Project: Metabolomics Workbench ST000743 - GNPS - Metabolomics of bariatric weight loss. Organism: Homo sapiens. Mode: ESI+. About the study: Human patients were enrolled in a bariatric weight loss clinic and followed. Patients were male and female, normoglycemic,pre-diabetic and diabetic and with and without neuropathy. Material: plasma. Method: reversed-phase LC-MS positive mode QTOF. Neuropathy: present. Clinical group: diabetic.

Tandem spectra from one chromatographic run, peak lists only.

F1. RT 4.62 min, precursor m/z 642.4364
mass=625.4056, height=100
mass=642.4331, height=76
mass=625.3181, height=55
mass=505.3517, height=42
mass=385.2956, height=23
mass=487.3392, height=16
mass=119.0866, height=13
mass=239.2368, height=8
mass=513.2028, height=8
mass=512.1938, height=7
mass=569.2661, height=5
mass=624.3099, height=4
mass=105.0709, height=3
mass=568.2656, height=3
mass=569.2357, height=3
mass=511.1874, height=3
mass=491.3299, height=2
mass=357.2628, height=2
mass=457.1312, height=2
mass=369.2267, height=2
mass=453.3590, height=2
mass=123.1164, height=1
mass=249.1142, height=1
mass=567.2410, height=1
mass=568.2422, height=1
mass=129.0556, height=1
mass=456.1400, height=1

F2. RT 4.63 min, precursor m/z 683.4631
mass=623.3159, height=100
mass=683.4614, height=28
mass=622.3103, height=19
mass=567.2507, height=16
mass=511.1936, height=12
mass=510.1909, height=9
mass=566.2494, height=5
mass=621.3181, height=3
mass=455.1310, height=3
mass=509.1873, height=3
mass=336.1807, height=3
mass=335.1819, height=2
mass=643.2950, height=2
mass=337.1822, height=1
mass=565.2515, height=1
mass=59.0629, height=1
mass=454.1208, height=1
mass=279.1130, height=1
mass=272.2057, height=1
mass=624.3220, height=1
mass=500.4382, height=1

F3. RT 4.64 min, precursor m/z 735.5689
mass=735.5621, height=100
mass=622.3107, height=63
mass=184.0728, height=23
mass=621.3081, height=13
mass=115.0879, height=8
mass=510.1848, height=5
mass=717.5522, height=4
mass=617.1688, height=3
mass=114.0891, height=3
mass=272.2068, height=2
mass=622.3674, height=2
mass=621.2731, height=1
mass=115.1240, height=1
mass=718.4603, height=1
mass=718.5284, height=1
mass=643.3026, height=1
mass=622.2515, height=1
mass=675.2181, height=1
mass=434.1548, height=1
mass=610.2510, height=1
mass=317.1168, height=1
mass=185.0772, height=1
mass=509.1715, height=1
mass=566.2368, height=1
mass=433.1569, height=1
mass=224.0626, height=1

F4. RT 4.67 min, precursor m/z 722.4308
mass=621.3100, height=100
mass=722.4240, height=99
mass=102.1285, height=34
mass=509.1848, height=7
mass=565.2466, height=5
mass=453.1217, height=1
mass=433.1577, height=1
mass=335.1758, height=1
mass=101.1076, height=1

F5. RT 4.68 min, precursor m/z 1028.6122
mass=621.3088, height=100
mass=638.3358, height=38
mass=1028.6143, height=15
mass=565.2455, height=8
mass=509.1820, height=4
mass=391.2844, height=2
mass=335.1774, height=1

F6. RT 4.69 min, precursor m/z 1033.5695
mass=1033.5684, height=100
mass=643.2911, height=70
mass=413.2653, height=36
mass=1030.2479, height=1

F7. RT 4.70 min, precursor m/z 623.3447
mass=511.1927, height=100
mass=567.2552, height=81
mass=510.1902, height=53
mass=455.1293, height=26
mass=454.1274, height=21
mass=566.2527, height=21
mass=223.0516, height=15
mass=336.1816, height=14
mass=280.1184, height=13
mass=337.1834, height=12
mass=224.0554, height=12
mass=272.2084, height=10
mass=279.1149, height=9
mass=335.1771, height=9
mass=509.1863, height=8
mass=281.1210, height=8
mass=434.1557, height=7
mass=435.1611, height=7
mass=273.2128, height=7
mass=453.1230, height=6
mass=271.2073, height=6
mass=225.0580, height=5
mass=215.1427, height=4
mass=399.0657, height=4
mass=216.1461, height=4
mass=398.0634, height=4
mass=621.3372, height=3
mass=433.1547, height=2
mass=241.0620, height=2

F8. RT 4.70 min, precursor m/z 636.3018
mass=621.3204, height=100
mass=619.2716, height=22
mass=565.2584, height=21
mass=636.2936, height=6
mass=509.1816, height=5
mass=184.0773, height=3

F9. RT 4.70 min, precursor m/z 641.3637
mass=624.3190, height=100
mass=568.2569, height=16
mass=512.1953, height=16
mass=511.1912, height=11
mass=623.3130, height=6
mass=567.2528, height=5
mass=455.1279, height=3
mass=510.1840, height=3
mass=456.1323, height=3
mass=336.1816, height=2
mass=337.1823, height=2
mass=280.1180, height=2
mass=281.1196, height=1
mass=272.2089, height=1
mass=224.0548, height=1
mass=454.1274, height=1
mass=338.1868, height=1

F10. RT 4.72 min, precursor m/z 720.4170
mass=720.4167, height=100
mass=100.1117, height=8
mass=184.0732, height=7
mass=621.3071, height=6
mass=565.2518, height=1
mass=660.2676, height=1
mass=662.5176, height=1
mass=718.1434, height=1
mass=718.0795, height=1
mass=702.5516, height=1
mass=464.3377, height=1

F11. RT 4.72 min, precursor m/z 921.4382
mass=643.2928, height=100
mass=921.4453, height=71
mass=301.1413, height=17
mass=861.2849, height=2

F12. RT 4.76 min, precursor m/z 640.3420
mass=623.3169, height=100
mass=567.2548, height=21
mass=511.1923, height=20
mass=640.3439, height=20
mass=510.1898, height=11
mass=566.2511, height=6
mass=622.3140, height=5
mass=455.1296, height=4
mass=454.1262, height=4
mass=336.1810, height=3
mass=337.1834, height=2
mass=280.1182, height=2
mass=509.1836, height=2
mass=223.0519, height=2
mass=335.1762, height=2
mass=279.1147, height=2
mass=272.2095, height=2
mass=224.0556, height=2
mass=271.2049, height=1
mass=281.1210, height=1
mass=273.2126, height=1

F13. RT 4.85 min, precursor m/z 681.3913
mass=621.3122, height=100
mass=565.2481, height=18
mass=509.1865, height=10
mass=59.0625, height=2
mass=622.3121, height=2
mass=335.1769, height=2
mass=453.1256, height=1
mass=591.3021, height=1
mass=535.2372, height=1

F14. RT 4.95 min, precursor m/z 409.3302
mass=149.0225, height=100
mass=392.2879, height=80
mass=150.0257, height=43
mass=409.3307, height=38
mass=167.0328, height=18
mass=280.1589, height=10
mass=114.1350, height=6
mass=168.0417, height=5
mass=307.2287, height=5
mass=279.1790, height=5
mass=392.3447, height=4
mass=151.0745, height=4
mass=57.0718, height=4
mass=179.1067, height=4
mass=279.1504, height=4
mass=71.0850, height=4
mass=262.1567, height=4
mass=165.0892, height=3
mass=205.1194, height=3
mass=279.1934, height=3
mass=113.1305, height=2
mass=350.3362, height=2
mass=350.3573, height=2
mass=113.1363, height=2
mass=128.9492, height=2
mass=72.0894, height=2
mass=195.0893, height=2
mass=191.1001, height=2
mass=391.3277, height=1
mass=85.1063, height=1
mass=321.2300, height=1
mass=233.1534, height=1
mass=201.1233, height=1
mass=338.2483, height=1

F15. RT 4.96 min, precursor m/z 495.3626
mass=413.2669, height=100
mass=419.3501, height=46
mass=477.2405, height=10
mass=125.0598, height=8
mass=59.0655, height=5
mass=463.4151, height=4
mass=381.3367, height=3
mass=375.2453, height=3
mass=153.0602, height=3
mass=153.0456, height=2
mass=217.1025, height=2
mass=102.1295, height=2
mass=301.1318, height=1

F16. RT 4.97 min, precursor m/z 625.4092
mass=105.0700, height=100
mass=59.0637, height=29
mass=590.5164, height=23
mass=223.1152, height=19
mass=608.4774, height=16
mass=608.5035, height=8

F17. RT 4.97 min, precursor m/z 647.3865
mass=647.3928, height=100
mass=449.1835, height=2
mass=184.0764, height=2
mass=630.4726, height=1
mass=612.4511, height=1

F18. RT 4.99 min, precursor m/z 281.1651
mass=151.0274, height=100
mass=150.0259, height=84
mass=149.0226, height=68
mass=281.1665, height=22
mass=207.0928, height=19
mass=206.0897, height=7
mass=122.0323, height=3
mass=121.0272, height=3
mass=205.0813, height=2
mass=123.0321, height=2
mass=149.0450, height=2
mass=150.9476, height=1

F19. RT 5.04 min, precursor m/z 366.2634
mass=88.1124, height=100
mass=366.2630, height=28
mass=284.2914, height=4
mass=279.0879, height=1
mass=321.3020, height=1

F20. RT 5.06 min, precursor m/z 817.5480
mass=817.5526, height=100
mass=688.3931, height=46
mass=632.3323, height=18
mass=744.4506, height=14
mass=576.2714, height=13
mass=219.1748, height=9
mass=800.5189, height=6
mass=697.5367, height=6
mass=759.5765, height=6
mass=163.1111, height=4
mass=713.4758, height=4
mass=638.4507, height=4
mass=697.5094, height=4
mass=503.2980, height=4
mass=526.2858, height=3
mass=757.5302, height=3
mass=470.2258, height=3
mass=757.4904, height=1
mass=800.5476, height=1
mass=184.0692, height=1
mass=632.2764, height=1
mass=444.2196, height=1
mass=713.5258, height=1
mass=814.9471, height=1
mass=514.4492, height=1
mass=675.5112, height=1
mass=364.1817, height=1
mass=686.2007, height=1
mass=203.1479, height=1
mass=346.1770, height=1
mass=514.4785, height=1
mass=800.5620, height=1
mass=582.3540, height=1
mass=179.1009, height=1
mass=508.2794, height=1
mass=755.5264, height=1

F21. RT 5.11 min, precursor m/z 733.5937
mass=675.5434, height=100
mass=184.0729, height=25
mass=733.5970, height=19
mass=657.5310, height=1

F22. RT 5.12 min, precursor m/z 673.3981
mass=184.0736, height=100
mass=673.3965, height=53
mass=59.0622, height=27
mass=560.0610, height=8
mass=119.1049, height=8

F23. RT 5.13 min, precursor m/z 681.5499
mass=681.5504, height=100
mass=622.4742, height=26
mass=498.4838, height=11
mass=621.3109, height=7
mass=565.2504, height=1
mass=492.4852, height=1
mass=468.4815, height=1
mass=474.4623, height=1
mass=509.1807, height=1
mass=335.1794, height=1
mass=679.3892, height=1

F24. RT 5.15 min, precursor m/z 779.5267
mass=779.5289, height=100
mass=697.5245, height=90
mass=638.4529, height=22
mass=514.4587, height=10
mass=617.1715, height=2
mass=748.5148, height=2
mass=184.0729, height=1
mass=698.5145, height=1
mass=617.2044, height=1
mass=717.4858, height=1

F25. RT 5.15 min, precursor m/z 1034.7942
mass=697.5276, height=100
mass=1034.7947, height=66
mass=638.4518, height=17
mass=514.4594, height=5
mass=698.5207, height=4
mass=698.5494, height=1
mass=644.2737, height=1

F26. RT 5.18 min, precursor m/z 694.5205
mass=579.5320, height=100
mass=694.5235, height=62
mass=492.4817, height=3
mass=664.9839, height=3
mass=415.2725, height=3
mass=677.5029, height=2
mass=253.2508, height=2
mass=407.2545, height=2
mass=474.4669, height=2
mass=414.2685, height=1
mass=407.2689, height=1

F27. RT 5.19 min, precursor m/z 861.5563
mass=697.5242, height=100
mass=843.6080, height=43
mass=785.5907, height=27
mass=518.5013, height=18
mass=776.4575, height=18
mass=601.5087, height=17
mass=519.5002, height=15
mass=801.4988, height=15
mass=638.4557, height=15
mass=803.5098, height=13
mass=803.6046, height=13
mass=514.4444, height=13
mass=803.5730, height=12
mass=800.5358, height=11
mass=59.0615, height=11
mass=799.4579, height=11
mass=698.5374, height=10
mass=843.5658, height=10
mass=184.0780, height=10
mass=784.4781, height=9
mass=599.4810, height=9
mass=801.4512, height=9
mass=844.5237, height=8
mass=723.5313, height=8
mass=471.4001, height=7
mass=454.4337, height=7
mass=799.5053, height=7
mass=723.5510, height=7
mass=413.2679, height=7
mass=770.4651, height=7
mass=784.4543, height=6
mass=776.5087, height=6
mass=831.4678, height=6
mass=537.5012, height=5
mass=165.0911, height=5
mass=831.5071, height=5

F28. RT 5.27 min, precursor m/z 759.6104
mass=701.5597, height=100
mass=184.0731, height=22
mass=759.6110, height=19
mass=683.5513, height=1

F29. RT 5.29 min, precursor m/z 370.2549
mass=370.2585, height=100
mass=361.2502, height=28
mass=162.9453, height=25
mass=262.2513, height=20
mass=222.0230, height=6
mass=118.9230, height=5
mass=239.1360, height=4
mass=184.0743, height=4
mass=136.9302, height=3
mass=240.0289, height=3
mass=353.3410, height=3
mass=93.0732, height=2
mass=331.7162, height=2
mass=180.9583, height=2
mass=361.7531, height=2
mass=88.1127, height=2
mass=272.2386, height=1
mass=355.2632, height=1
mass=55.0573, height=1
mass=86.0962, height=1
mass=157.0897, height=1
mass=355.2459, height=1

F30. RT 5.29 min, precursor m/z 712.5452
mass=701.5580, height=100
mass=712.5430, height=60
mass=664.4681, height=28
mass=184.0723, height=28
mass=540.4732, height=15
mass=500.4825, height=3
mass=702.5605, height=2
mass=518.4940, height=2
mass=665.4797, height=2
mass=702.5817, height=1
mass=710.2742, height=1
mass=653.4532, height=1
mass=699.3015, height=1
